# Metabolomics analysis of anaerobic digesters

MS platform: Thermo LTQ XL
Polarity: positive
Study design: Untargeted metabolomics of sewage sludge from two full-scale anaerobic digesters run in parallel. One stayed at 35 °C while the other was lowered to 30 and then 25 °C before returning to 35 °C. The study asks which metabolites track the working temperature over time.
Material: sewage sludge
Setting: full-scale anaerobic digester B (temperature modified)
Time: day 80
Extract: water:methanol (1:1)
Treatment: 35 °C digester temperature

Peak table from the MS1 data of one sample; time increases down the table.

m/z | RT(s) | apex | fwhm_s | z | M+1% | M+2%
165.109 | 350 | 1.6e4 | 4 | - | - | -
200.023 | 350 | 1.6e4 | 13 | - | - | -
325.073 | 350 | 1.4e4 | 22 | - | - | -
286.108 | 350 | 1.2e4 | 15 | - | - | -
326.068 | 350 | 1.1e4 | 49 | - | - | -
184.928 | 350 | 9.7e3 | 74 | - | - | -
523.302 | 350 | 9.6e3 | 27 | - | - | -
162.946 | 351 | 9.4e3 | 13 | - | - | -
120.966 | 351 | 2.2e4 | 25 | - | - | -
244.093 | 353 | 2.1e5 | 32 | - | - | -
254.175 | 353 | 2.4e4 | 17 | - | - | -
113.071 | 353 | 1.3e4 | 44 | - | - | -
479.277 | 353 | 1.0e4 | 12 | - | - | -
385.235 | 353 | 9.4e3 | 34 | - | - | -
290.086 | 354 | 1.5e4 | 25 | - | - | -
497.235 | 354 | 1.4e4 | 20 | - | - | -
101.071 | 355 | 2.0e5 | 9 | - | - | -
491.299 | 355 | 1.0e5 | 15 | 1 | 35 | 8
151.096 | 355 | 1.0e4 | 6 | - | - | -
498.401 | 355 | 8.0e3 | 13 | - | - | -
111.066 | 356 | 3.0e4 | 28 | - | - | -
471.183 | 356 | 1.8e4 | 33 | - | - | -
529.198 | 356 | 8.0e3 | 23 | - | - | -
69.044 | 357 | 9.9e4 | 15 | - | - | -
476.306 | 357 | 4.2e4 | 24 | 1 | 22 | -
511.396 | 357 | 2.8e4 | 22 | 1 | 36 | -
282.048 | 358 | 2.3e4 | 26 | - | - | -
103.955 | 358 | 9.5e3 | 13 | - | - | -
205.874 | 358 | 9.5e3 | 32 | - | - | -
244.263 | 358 | 9.4e3 | 24 | - | - | -
369.261 | 358 | 8.8e3 | 14 | - | - | -
60.044 | 359 | 2.4e5 | 8 | - | - | -
245.096 | 359 | 2.0e4 | 21 | - | - | -
266.074 | 359 | 9.2e3 | 27 | - | - | -
144.982 | 360 | 1.7e5 | 13 | 1 | 4 | -
326.378 | 360 | 9.0e4 | 9 | 1 | 23 | -
104.992 | 360 | 2.9e4 | 20 | - | - | -
112.895 | 360 | 2.7e4 | 25 | - | - | -
307.063 | 360 | 1.0e4 | 14 | - | - | -
342.212 | 361 | 3.7e4 | 34 | - | - | -
